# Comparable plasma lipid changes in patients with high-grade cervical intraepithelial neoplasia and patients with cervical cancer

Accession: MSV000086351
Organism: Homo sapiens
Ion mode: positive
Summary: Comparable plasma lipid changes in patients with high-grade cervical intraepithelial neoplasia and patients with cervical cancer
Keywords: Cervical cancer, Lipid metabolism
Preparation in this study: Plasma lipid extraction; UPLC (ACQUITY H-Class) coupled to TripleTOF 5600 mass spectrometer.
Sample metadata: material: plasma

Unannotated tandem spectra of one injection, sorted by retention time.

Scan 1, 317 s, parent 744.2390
744.235 <999>
59.067 <62>

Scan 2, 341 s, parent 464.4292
447.403 <999>
447.397 <722>
464.423 <668>
464.433 <668>
447.116 <277>
447.388 <277>
447.108 <223>
447.415 <223>
74.097 <168>
74.101 <109>
447.379 <109>

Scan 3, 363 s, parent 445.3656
445.367 <999>
59.062 <803>
59.066 <803>
429.084 <607>
59.071 <392>
341.014 <392>

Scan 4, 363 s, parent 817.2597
817.258 <999>
817.250 <572>
817.266 <464>
59.061 <34>

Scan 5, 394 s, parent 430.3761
430.372 <999>
430.378 <474>
412.360 <103>
59.065 <51>

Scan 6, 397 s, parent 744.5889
744.595 <999>
744.584 <712>
59.065 <46>
89.060 <46>

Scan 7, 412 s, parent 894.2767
894.268 <999>
894.289 <828>
59.061 <57>

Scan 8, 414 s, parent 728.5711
728.569 <999>
728.576 <518>
684.824 <91>

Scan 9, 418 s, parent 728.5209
728.532 <999>
728.513 <862>
684.866 <76>

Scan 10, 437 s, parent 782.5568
782.554 <999>
782.562 <713>
782.546 <496>
184.070 <34>
521.531 <34>
676.967 <34>
678.114 <34>
684.550 <34>
691.625 <34>
702.574 <34>
707.653 <34>

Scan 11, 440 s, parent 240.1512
240.149 <999>
127.085 <835>
180.978 <508>
127.081 <327>
198.119 <327>
223.124 <327>

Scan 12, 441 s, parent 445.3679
445.364 <999>
445.373 <791>
307.295 <131>
59.068 <105>
428.370 <105>
429.089 <105>
59.072 <80>
289.286 <80>

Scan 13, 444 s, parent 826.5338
826.522 <999>
826.530 <999>
826.538 <868>
549.494 <464>
809.526 <464>
549.487 <398>
549.481 <333>
549.471 <202>
809.502 <202>

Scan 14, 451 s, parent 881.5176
881.513 <999>
878.826 <66>

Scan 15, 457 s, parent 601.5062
601.513 <999>
601.503 <563>
592.943 <85>

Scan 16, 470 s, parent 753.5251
753.524 <999>
753.536 <723>
723.782 <92>
731.545 <88>
369.929 <44>
691.699 <44>
691.825 <44>
691.885 <44>
693.618 <44>
709.827 <44>

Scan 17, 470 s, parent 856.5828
856.591 <999>
856.571 <660>
856.579 <642>
86.093 <22>

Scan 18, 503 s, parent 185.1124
185.116 <999>
185.110 <630>
84.080 <112>
126.092 <112>
58.069 <72>
81.042 <72>
170.105 <72>

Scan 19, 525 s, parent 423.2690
423.268 <999>
423.274 <712>
368.198 <496>
367.199 <426>
367.191 <356>
368.207 <216>
367.180 <140>

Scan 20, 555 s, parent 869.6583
869.652 <999>
869.661 <989>
782.571 <882>
782.564 <806>
782.579 <778>
869.669 <681>
782.552 <640>
782.540 <536>
811.586 <475>
811.606 <422>
811.570 <346>
782.524 <313>

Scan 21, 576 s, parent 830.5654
830.562 <999>
830.570 <747>
759.582 <481>
759.559 <447>
759.567 <377>
759.609 <138>
758.551 <104>
822.556 <71>
827.942 <71>

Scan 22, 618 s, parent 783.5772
783.578 <999>
783.570 <816>
783.586 <710>
725.521 <139>
725.536 <105>
725.501 <68>

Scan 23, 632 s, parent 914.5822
914.574 <999>
914.583 <591>
914.591 <398>
856.580 <194>
691.432 <97>
853.754 <97>
854.522 <97>

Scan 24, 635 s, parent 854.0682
854.067 <999>
854.075 <940>
795.599 <220>
745.560 <107>
796.600 <107>
184.076 <54>

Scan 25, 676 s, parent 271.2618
271.262 <999>
253.212 <93>
57.076 <47>
69.072 <47>
159.143 <47>
165.082 <47>
165.128 <47>
169.082 <47>
170.096 <47>
187.154 <47>
201.129 <47>
212.173 <47>
217.128 <47>

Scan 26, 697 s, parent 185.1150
185.118 <999>
185.115 <901>
84.078 <98>
126.092 <98>
143.108 <98>
55.057 <49>

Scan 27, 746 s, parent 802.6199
802.610 <999>
802.626 <605>
797.591 <78>

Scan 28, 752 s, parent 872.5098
872.500 <999>
872.521 <706>
872.512 <622>
838.634 <124>

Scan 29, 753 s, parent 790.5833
790.574 <999>
790.558 <816>
790.514 <660>
790.502 <653>
790.594 <585>
790.526 <577>
790.538 <505>
790.479 <494>
790.610 <450>
790.625 <426>
790.586 <414>
790.637 <299>
790.459 <163>
790.268 <80>

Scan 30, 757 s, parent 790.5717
790.523 <999>
790.618 <685>
790.562 <649>
790.594 <639>
790.630 <577>
790.602 <536>
790.495 <525>
790.582 <479>
790.515 <474>
790.574 <427>
790.507 <422>
790.610 <422>
790.642 <366>
790.666 <160>

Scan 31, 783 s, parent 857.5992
857.596 <999>
857.605 <481>
789.620 <188>
789.628 <188>
789.593 <142>
799.629 <142>
847.666 <142>

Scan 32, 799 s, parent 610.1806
610.181 <999>
355.062 <117>

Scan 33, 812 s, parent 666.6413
666.632 <999>
666.643 <774>
666.651 <719>
666.618 <553>
666.662 <333>
666.592 <274>
666.450 <166>
666.603 <166>
666.516 <107>
666.764 <54>
666.819 <54>
666.881 <54>
666.943 <54>

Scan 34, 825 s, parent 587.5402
587.546 <999>
587.536 <766>
552.499 <619>
552.512 <612>
552.522 <575>
552.485 <387>
552.492 <346>
314.269 <192>
313.273 <154>
313.263 <116>
570.429 <116>

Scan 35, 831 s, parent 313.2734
313.275 <999>
264.242 <125>
296.265 <125>
149.024 <81>
212.177 <81>
239.093 <81>
59.066 <40>

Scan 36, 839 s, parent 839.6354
839.626 <999>
839.638 <932>
184.072 <112>

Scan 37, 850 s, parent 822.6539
822.649 <999>
822.661 <935>
809.640 <728>
809.648 <547>
809.660 <486>
809.624 <451>

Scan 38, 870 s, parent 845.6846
845.685 <999>
845.673 <593>
184.060 <23>

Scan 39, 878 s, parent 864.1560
864.646 <999>
864.155 <659>
864.164 <378>
864.143 <331>
864.176 <281>
864.130 <235>
864.629 <235>
864.533 <189>
863.723 <143>
864.500 <143>
864.562 <143>
863.694 <92>

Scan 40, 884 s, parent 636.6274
618.610 <999>
618.624 <782>
636.622 <763>
636.637 <758>
636.630 <640>
618.596 <592>
618.603 <504>
618.642 <338>
618.589 <311>
618.578 <124>

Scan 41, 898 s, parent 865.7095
865.703 <999>
865.727 <996>
865.694 <880>
865.719 <850>
865.740 <672>
865.678 <490>
865.761 <351>
865.615 <304>
865.603 <235>
865.781 <212>
865.644 <202>
865.665 <202>
865.773 <182>
865.528 <103>

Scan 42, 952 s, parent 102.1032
60.048 <999>
60.085 <746>
74.099 <481>
58.068 <229>
72.082 <123>

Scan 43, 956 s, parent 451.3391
451.341 <999>
451.335 <885>
59.061 <386>
301.131 <109>
60.069 <54>
60.076 <54>
60.089 <54>
88.111 <54>
89.116 <54>
104.996 <54>

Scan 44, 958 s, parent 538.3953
538.398 <999>
538.391 <805>
521.150 <174>
505.100 <106>

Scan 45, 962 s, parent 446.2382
446.238 <999>
59.064 <251>
342.027 <123>
430.093 <123>

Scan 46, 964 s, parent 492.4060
492.409 <999>
492.402 <960>
102.129 <515>
102.131 <515>
432.106 <77>

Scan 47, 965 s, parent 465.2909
465.285 <999>
465.291 <743>
448.120 <265>
405.221 <222>
448.105 <171>

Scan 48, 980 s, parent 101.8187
60.049 <999>
60.085 <987>
74.098 <555>
74.100 <461>
58.068 <197>
58.073 <174>

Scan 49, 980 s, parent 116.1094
74.098 <999>
72.081 <60>

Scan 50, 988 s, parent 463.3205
446.118 <999>
463.321 <732>
446.103 <633>
430.076 <544>
446.133 <455>
179.023 <366>

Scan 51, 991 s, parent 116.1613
74.099 <999>
72.083 <52>

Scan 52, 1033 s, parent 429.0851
59.062 <999>
173.033 <645>

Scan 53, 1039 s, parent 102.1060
60.048 <999>
60.084 <825>
74.099 <487>
58.069 <201>

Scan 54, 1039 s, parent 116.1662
74.099 <999>
72.083 <51>

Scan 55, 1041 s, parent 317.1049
317.108 <999>
317.103 <890>
256.964 <217>

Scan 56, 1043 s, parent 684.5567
684.561 <999>
684.554 <890>
684.569 <836>
684.547 <662>
684.195 <608>
684.203 <554>
684.214 <391>
684.184 <337>
684.221 <337>
684.598 <337>
684.436 <217>
684.521 <217>
684.362 <163>
684.617 <163>

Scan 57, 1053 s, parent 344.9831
344.981 <999>
344.986 <705>
262.990 <401>
262.978 <304>
263.013 <196>
59.062 <147>
262.967 <147>

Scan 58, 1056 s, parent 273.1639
273.166 <999>
215.002 <248>
215.008 <178>
214.995 <143>
59.060 <70>
118.087 <70>
169.196 <70>

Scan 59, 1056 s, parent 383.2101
301.136 <999>
301.141 <724>
383.210 <271>
383.215 <271>
301.124 <226>
301.212 <226>
383.204 <226>
59.061 <138>

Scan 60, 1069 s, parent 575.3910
575.390 <999>
575.383 <901>
59.062 <392>
493.266 <392>
493.241 <294>
